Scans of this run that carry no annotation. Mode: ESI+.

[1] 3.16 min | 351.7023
{"moz": [89.059,144.077,133.085,166.089,188.103,177.111,210.116,221.137,90.062,283.174,232.127,134.087,175.094,178.115,107.071,239.151,217.102,173.077],
 "abundance": [999,538,529,411,340,262,111,88,59,52,49,47,40,37,37,30,23,23]}

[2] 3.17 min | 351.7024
{"moz": [89.059,133.085,144.077,166.090,188.104,177.111,210.114,221.140,134.090,175.098,87.042,178.114,283.175,232.130,254.144,131.068,107.071,239.149],
 "abundance": [999,646,606,583,350,237,144,95,76,66,51,50,49,46,44,43,33,31]}

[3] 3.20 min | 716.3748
{"moz": [716.378,657.367,658.369,659.375,180.102,712.427,713.428,385.029,81.035,129.065,133.064,547.722,141.082,89.058,183.098,381.710,713.361,121.102],
 "abundance": [999,367,96,54,40,33,24,23,21,21,19,18,18,17,15,15,15,15]}

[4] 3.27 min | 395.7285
{"moz": [89.059,133.086,166.091,144.077,188.103,177.112,210.117,178.116,221.138,134.089,254.143,155.100,232.128,90.062,87.043,283.179,107.071,131.070],
 "abundance": [999,654,581,437,429,384,232,101,98,88,85,84,84,71,70,60,57,45]}

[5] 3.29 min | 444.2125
{"moz": [427.188,225.091,267.104,444.212,428.183,177.114,285.111,147.041,89.058,133.085,155.097,253.082,226.098,115.086,249.092,98.060,173.059,231.171],
 "abundance": [999,440,374,370,299,267,256,189,176,158,153,151,146,138,93,85,85,82]}

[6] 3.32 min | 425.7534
{"moz": [89.059,133.085,417.239,188.102,177.112,144.076,210.116,166.090,232.129,417.743,221.139,406.248,254.143,134.088,90.063,414.765,276.158,155.099],
 "abundance": [999,835,586,495,464,389,384,347,289,251,192,152,127,109,103,96,91,87]}

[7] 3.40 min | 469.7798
{"moz": [89.059,133.086,461.268,177.112,166.091,188.104,461.768,210.116,221.138,450.273,254.144,144.075,232.129,458.792,276.156,450.778,265.164,134.091],
 "abundance": [999,936,623,485,353,320,275,217,212,210,209,198,197,160,103,96,84,84]}

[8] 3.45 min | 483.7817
{"moz": [89.059,133.085,177.112,166.089,221.138,188.104,144.077,210.115,199.125,87.043,232.129,155.099,265.164,243.151,254.143,124.079,90.062,134.089],
 "abundance": [999,860,455,289,266,220,182,170,114,113,108,89,80,75,72,67,62,61]}

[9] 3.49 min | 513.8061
{"moz": [133.085,89.059,505.295,177.111,505.794,144.077,232.129,188.103,254.144,210.116,166.090,276.157,221.137,502.811,243.150,494.806,503.319,199.123],
 "abundance": [999,952,808,576,538,384,360,334,310,306,279,270,256,234,188,176,160,130]}

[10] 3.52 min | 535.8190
{"moz": [133.086,89.059,527.307,535.816,527.809,177.112,524.829,232.129,188.104,210.116,166.090,221.139,144.077,254.142,525.330,528.313,298.167,533.343],
 "abundance": [999,869,558,512,380,354,310,214,197,186,181,178,164,158,154,154,130,112]}

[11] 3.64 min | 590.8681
{"moz": [133.085,89.059,177.111,221.137,589.314,232.130,590.866,265.164,210.116,166.090,144.076,188.103,254.145,582.349,243.149,155.100,199.127,87.043],
 "abundance": [999,806,520,291,236,172,162,142,139,127,118,107,103,95,93,81,80,79]}

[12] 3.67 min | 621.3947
{"moz": [133.085,615.358,540.005,89.059,621.396,612.878,245.936,177.111,613.383,477.990,558.017,615.857,475.994,393.970,247.933,232.131,289.945,413.976],
 "abundance": [999,901,865,832,794,506,480,439,417,415,350,347,308,305,304,303,281,279]}

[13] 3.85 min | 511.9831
{"moz": [133.085,89.059,177.112,221.137,199.125,102.067,124.081,188.103,166.089,215.127,80.054,144.077,232.132,155.099,134.090,117.090,210.116,146.093],
 "abundance": [999,747,607,259,252,240,220,196,173,167,144,132,131,130,102,95,95,91]}

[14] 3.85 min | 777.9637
{"moz": [777.962,775.485,133.085,89.058,775.991,177.112,767.480,769.452,87.043,474.227,766.971,776.440,265.174,144.077,307.196,221.138,180.100,131.088],
 "abundance": [999,640,396,325,317,259,128,120,100,97,94,88,87,80,76,71,69,67]}

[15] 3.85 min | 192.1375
{"moz": [192.137,122.095,105.071,123.104,140.982,133.104,173.096,167.976,155.145],
 "abundance": [999,485,413,61,48,37,36,30,27]}

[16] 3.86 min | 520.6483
{"moz": [133.085,89.059,177.113,155.099,221.138,146.093,199.126,102.067,124.081,80.054,188.103,87.042,111.072,134.089,168.108,166.090,164.103,131.069],
 "abundance": [999,754,636,258,221,161,160,155,150,138,85,80,79,73,72,68,61,55]}

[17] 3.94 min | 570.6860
{"moz": [133.085,89.059,177.111,221.137,199.125,124.080,155.100,188.103,243.151,144.078,146.094,80.055,102.066,87.043,166.089,265.167,210.115,168.107],
 "abundance": [999,645,571,297,212,206,190,187,180,167,149,139,126,120,114,111,82,78]}

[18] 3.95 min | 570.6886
{"moz": [133.086,89.059,177.111,102.067,87.042,199.126,117.091,155.098,124.080,221.134,168.103,243.148,188.106,103.037,166.090,212.132,90.063,178.113],
 "abundance": [999,572,540,264,230,212,187,182,176,161,159,148,146,140,128,115,100,98]}

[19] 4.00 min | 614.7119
{"moz": [180.101,133.085,89.059,177.112,221.138,612.374,308.195,611.361,124.080,305.186,168.106,210.115,181.106,199.126,146.094,102.067,309.201,144.077],
 "abundance": [999,959,625,566,456,406,355,310,307,245,185,183,155,149,131,119,111,100]}

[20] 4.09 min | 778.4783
{"moz": [215.128,778.486,177.112,133.087,180.101,79.055,89.057,81.031,107.049,115.078,254.151,125.059,167.105,193.100,259.152,289.153,167.081,117.092],
 "abundance": [999,864,325,302,222,190,182,169,150,141,141,137,133,133,133,125,122,120]}

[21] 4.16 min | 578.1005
{"moz": [133.086,89.058,177.113,146.092,102.068,124.080,221.138,80.055,199.126,155.098,168.105,190.121,87.042,243.153,164.102,103.038,144.075,178.114],
 "abundance": [999,640,443,380,337,230,226,213,190,161,146,135,122,112,81,69,69,65]}

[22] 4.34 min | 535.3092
{"moz": [535.310,144.105,533.382,133.088,533.318,293.188,423.253,303.169,177.108,89.058,143.104,221.140,391.741,532.259,147.118,193.111,515.293,123.044],
 "abundance": [999,68,65,44,41,38,33,30,30,29,29,29,29,29,27,26,26,25]}

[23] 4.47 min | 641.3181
{"moz": [516.235,301.154,641.319,429.166,517.238,431.190,89.059,430.167,303.136,329.148,133.086,177.112,355.163,304.142,328.140,257.127,303.165,302.160],
 "abundance": [999,597,534,227,201,190,110,104,94,93,85,78,72,67,62,60,58,55]}

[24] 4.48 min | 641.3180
{"moz": [516.233,641.315,301.153,429.162,517.242,124.082,89.058,257.128,431.179,133.084,177.115,303.135,518.259,302.160,276.144,224.088,639.355,430.173],
 "abundance": [999,449,388,330,237,129,106,101,94,82,76,72,69,64,62,57,56,55]}

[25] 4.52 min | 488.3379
{"moz": [488.340,428.320,271.207,410.313,161.132,381.281,429.317,441.301,470.323,272.210,430.340,121.063,133.085,486.324,163.112,121.098,301.156,149.098],
 "abundance": [999,617,376,335,314,297,282,282,223,209,203,182,176,176,159,147,147,144]}

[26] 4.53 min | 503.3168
{"moz": [503.321,89.059,501.272,187.114,193.121,147.079,289.170,178.089,147.113,486.333,500.813,116.068,133.091,394.220,80.054,362.734,247.173,139.117],
 "abundance": [999,210,207,176,160,150,142,129,111,111,111,109,104,104,101,98,96,93]}

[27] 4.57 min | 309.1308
{"moz": [309.131,249.105,289.167,307.194,107.086,272.093,243.760,286.168,279.074,173.089,86.096,148.089,210.154,288.155,141.087,159.111,175.147,233.115],
 "abundance": [999,243,98,92,88,78,63,59,52,50,48,46,46,46,44,44,42,42]}

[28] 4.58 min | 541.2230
{"moz": [541.229,133.086,539.218,177.111,215.130,126.092,119.087,523.370,481.202,485.322,504.369,87.044,89.058,423.234,421.171,481.252,235.128,289.157],
 "abundance": [999,177,177,142,130,128,124,117,109,109,107,105,103,99,97,95,93,93]}

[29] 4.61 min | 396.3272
{"moz": [396.325,206.190,382.307,335.144,377.225,349.170,201.090,185.104,131.085,277.854,380.328,318.189,359.171,166.165,211.119,372.676,394.260,160.122],
 "abundance": [999,57,53,47,38,37,30,30,29,27,27,25,25,22,22,22,22,21]}

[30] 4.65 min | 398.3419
{"moz": [398.342,396.326],
 "abundance": [999,16]}

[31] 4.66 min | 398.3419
{"moz": [398.342,396.327],
 "abundance": [999,10]}

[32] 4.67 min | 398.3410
{"moz": [398.341,397.186],
 "abundance": [999,6]}

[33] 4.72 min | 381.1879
{"moz": [381.187,121.099,321.168,379.295,261.144,323.148,379.180,213.125,161.134,119.085,177.127,239.154,179.143,322.177,320.056,225.186,319.149,135.079],
 "abundance": [999,157,151,89,78,54,47,38,36,32,30,29,27,27,26,24,23,23]}

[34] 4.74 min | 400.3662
{"moz": [398.341],
 "abundance": [999]}

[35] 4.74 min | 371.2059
{"moz": [369.193,133.100,191.146,311.187,324.198,309.173,264.193,132.010,139.056,311.155,107.084,310.198,192.156,369.290,290.706,369.225,190.137,192.028],
 "abundance": [999,900,867,659,604,582,571,560,516,516,483,461,450,450,439,439,428,428]}

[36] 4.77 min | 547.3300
{"moz": [422.244,547.331,255.149,423.247,545.326,256.155,320.172,348.208,227.148,177.110,362.228,271.147,243.150,210.120,319.176,257.161,545.244,126.090],
 "abundance": [999,918,453,390,152,75,64,52,40,39,39,38,35,33,32,31,30,27]}

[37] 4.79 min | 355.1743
{"moz": [355.173,353.190,292.929,124.121,159.117,135.820,295.154,306.148,113.094,79.053,115.076,197.033,213.018,273.192,143.082,145.096,182.157,185.031],
 "abundance": [999,265,189,160,131,127,127,127,120,116,113,113,109,109,105,105,102,102]}

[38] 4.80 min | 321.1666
{"moz": [321.169,261.142,319.147,319.182,235.115,250.096,135.118,123.119,165.068,281.911,241.158,201.121,309.892,217.086,263.121,282.146,319.224,223.090],
 "abundance": [999,162,115,89,80,75,73,69,66,66,64,62,62,60,60,60,55,53]}

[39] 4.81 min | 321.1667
{"moz": [321.167,261.142,86.096,188.126,249.200,239.241,265.038,95.081,136.049,142.075,197.021,121.100,235.132,96.934,101.097,213.082,97.066,171.131],
 "abundance": [999,177,124,121,109,103,95,89,89,86,86,80,77,74,74,74,71,71]}

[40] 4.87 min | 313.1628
{"moz": [313.163,237.106,251.144,196.144,295.195,176.032,281.215,222.068,177.167,85.065,297.097,159.118,277.223,99.042,227.198,271.088,158.119,257.071],
 "abundance": [999,106,87,63,63,62,62,60,55,50,50,48,48,46,44,44,43,43]}

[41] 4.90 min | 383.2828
{"moz": [171.137,172.143,365.252,381.187,366.253],
 "abundance": [999,107,105,29,21]}

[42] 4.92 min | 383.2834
{"moz": [171.137,172.141,365.253,366.255,381.192,133.086],
 "abundance": [999,140,113,37,21,20]}

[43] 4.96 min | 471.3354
{"moz": [171.137,453.305,172.141,454.309,471.336,133.085,89.061],
 "abundance": [999,185,108,56,54,31,25]}

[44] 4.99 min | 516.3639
{"moz": [171.137,514.359,497.332,172.141,89.059,133.085,498.335,177.113],
 "abundance": [999,242,178,97,53,51,41,21]}

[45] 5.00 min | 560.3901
{"moz": [171.138,558.384,541.358,172.141,133.085,89.059,542.359,560.390,177.113,303.215],
 "abundance": [999,418,195,111,53,52,49,27,22,20]}

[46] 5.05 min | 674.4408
{"moz": [171.138,172.140,133.085,177.110,89.059,674.441,303.213],
 "abundance": [999,101,79,65,64,53,24]}

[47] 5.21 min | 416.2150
{"moz": [119.085,135.080,120.088,281.136,416.213],
 "abundance": [999,148,104,26,21]}

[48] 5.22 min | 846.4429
{"moz": [415.211,437.193,119.085,416.214,432.236,135.080,281.137,433.243,438.190,136.084,417.219,147.066,843.396,131.085,81.033,91.054,843.463,121.063],
 "abundance": [999,690,628,576,456,357,124,95,61,59,55,55,48,45,43,41,41,40]}

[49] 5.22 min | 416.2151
{"moz": [119.085,135.080,120.088,416.215,281.138,129.056],
 "abundance": [999,153,106,33,30,20]}

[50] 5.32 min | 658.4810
{"moz": [117.090,175.133,233.176,99.080,655.332,350.271,349.263,133.087,118.094,251.188,291.208,407.299,658.483,199.144,465.370,177.109,235.173,595.320],
 "abundance": [999,709,306,120,102,87,86,82,78,73,72,64,64,54,48,43,42,41]}

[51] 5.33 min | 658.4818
{"moz": [117.091,233.176,175.132,349.258,655.276,115.074,655.313,185.151,407.294,658.486,349.178,234.179,89.058,595.311,367.264,359.221,145.101,309.226],
 "abundance": [999,489,465,174,137,112,95,90,85,72,68,67,66,66,63,62,61,61]}

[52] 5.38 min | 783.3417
{"moz": [783.345,723.325,281.188,724.333,135.078,652.907,470.237,603.270,97.063,543.258,121.102,265.204,711.895,157.094,606.256,209.135,363.194,256.011],
 "abundance": [999,197,154,128,127,103,98,95,91,84,83,81,79,78,78,74,73,71]}

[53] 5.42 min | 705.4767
{"moz": [357.278,358.282,355.263,373.268,215.180,375.284,159.114,359.289,339.274,147.117,261.188,356.266,285.185,376.291,337.256,128.061,133.083,225.163],
 "abundance": [999,404,126,99,96,89,64,62,60,59,56,53,53,52,49,38,37,37]}

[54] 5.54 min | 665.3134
{"moz": [665.319,605.303,607.309,133.089,663.369,650.210,91.054,117.069,95.083,545.273,608.331,525.133,485.245,547.282,663.460,345.207,606.304,171.082],
 "abundance": [999,225,214,197,155,148,146,133,117,115,115,108,106,106,99,95,95,93]}

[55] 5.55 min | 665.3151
{"moz": [665.312,650.219,605.296,467.132,545.268,663.406,526.148,425.233,651.220,157.100,339.287,133.098,662.363,586.327,145.104,221.142,161.130,165.129],
 "abundance": [999,529,291,222,193,138,124,122,117,114,114,108,108,106,103,98,94,94]}

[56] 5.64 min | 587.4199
{"moz": [199.169,569.390,587.420,200.172,133.085,570.394,89.059,584.275,177.112,331.247],
 "abundance": [999,228,200,126,76,70,50,37,26,25]}

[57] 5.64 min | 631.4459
{"moz": [199.169,631.445,613.416,200.173,133.085,89.059,614.422,177.112],
 "abundance": [999,147,123,113,79,54,35,21]}

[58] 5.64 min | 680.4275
{"moz": [680.429,507.277,359.221],
 "abundance": [999,49,21]}

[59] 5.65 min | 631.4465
{"moz": [199.169,200.172,631.444,613.417,133.085,89.058,614.418,177.110,201.175],
 "abundance": [999,172,168,123,73,63,46,25,23]}

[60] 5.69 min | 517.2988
{"moz": [517.298,275.197,514.333,119.084,121.101,184.069,155.103,449.162,395.239,133.103,363.158,147.083,431.150,358.198,468.298,440.276,195.037,107.082],
 "abundance": [999,82,71,59,58,58,57,55,49,48,47,46,45,44,42,38,36,36]}

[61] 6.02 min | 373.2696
{"moz": [373.274,97.064,109.064,355.259,159.116,135.115,337.252,177.162,161.129,319.245,107.086,133.100,171.114,279.209,123.072,260.232,185.133,98.067],
 "abundance": [999,211,178,111,62,44,39,38,34,30,28,28,23,22,21,20,19,18]}

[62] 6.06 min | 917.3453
{"moz": [577.135,578.139,193.052,149.024,385.090,857.415,913.457,437.265,579.134,195.116,121.100,386.095,483.314,557.324,181.100,913.586,914.440,191.140],
 "abundance": [999,280,152,80,64,63,51,49,46,46,45,43,33,31,29,29,29,27]}

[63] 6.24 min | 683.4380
{"moz": [227.200,133.085,89.059,228.204,177.112,680.932,221.138,681.436,265.164,291.232,243.151,199.125,87.044,155.099,359.277,681.932,247.204,131.070],
 "abundance": [999,174,130,130,122,80,73,71,42,42,35,31,31,31,28,27,25,23]}

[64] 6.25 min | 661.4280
{"moz": [227.200,658.475,659.477,228.204,133.085,641.447,89.059,177.111,642.451,658.920,221.139,199.127,463.253,291.233,247.206,243.151,87.044,265.165],
 "abundance": [999,498,226,178,136,128,109,86,53,47,42,36,32,31,29,27,23,22]}

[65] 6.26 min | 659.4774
{"moz": [227.200,659.477,228.204,641.446,133.085,89.059,177.112,642.450,221.138],
 "abundance": [999,166,158,108,97,74,49,44,27]}

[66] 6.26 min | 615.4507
{"moz": [227.201,615.451,228.204,597.421,133.085,89.059,177.112,598.423,221.138],
 "abundance": [999,152,152,132,82,72,47,46,22]}

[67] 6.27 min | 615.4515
{"moz": [227.201,615.452,597.422,228.204,133.086,89.059,598.424,177.111,221.138],
 "abundance": [999,202,178,159,82,62,62,55,27]}

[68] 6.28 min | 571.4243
{"moz": [227.201,553.396,228.204,571.425,133.085,89.059,554.398,177.112],
 "abundance": [999,148,144,91,51,50,44,26]}

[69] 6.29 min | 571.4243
{"moz": [227.200,228.204,553.394,571.424,133.085,89.059,554.398,177.111],
 "abundance": [999,162,161,96,57,49,49,26]}

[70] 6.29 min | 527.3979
{"moz": [227.200,509.369,228.203,527.398,133.085,89.059,510.371,177.111,229.207],
 "abundance": [999,156,148,55,44,44,43,31,21]}

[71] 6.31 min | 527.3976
{"moz": [227.200,228.204,509.368,527.398,133.085,510.373,89.059,177.113],
 "abundance": [999,145,140,57,47,47,44,25]}

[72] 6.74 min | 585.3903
{"moz": [585.397,582.332,583.338,177.109,522.316,345.278,462.288,221.140,133.100,285.253,133.087,402.270,117.069,145.103,227.201,89.058,465.322,583.868],
 "abundance": [999,425,105,78,65,59,59,58,54,53,45,42,37,34,34,34,28,28]}

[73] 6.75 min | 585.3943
{"moz": [585.397,582.334,583.338,522.313,133.085,402.267,89.060,285.250,462.293,227.199,135.115,147.114,255.233,175.148,109.103,125.092,177.110,343.296],
 "abundance": [999,629,228,126,70,70,68,58,53,52,49,48,43,39,38,37,37,37]}

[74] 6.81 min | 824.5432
{"moz": [824.544,255.232,595.330,820.592,256.234,821.595,257.237],
 "abundance": [999,34,29,28,15,13,12]}

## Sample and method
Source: Homo sapiens
Mass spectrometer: maXis impact HD
Material: stool (fecal swab)
Method: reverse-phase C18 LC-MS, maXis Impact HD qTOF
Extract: 90% ethanol-water
Data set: American Gut Phase 1 - Metabolomics
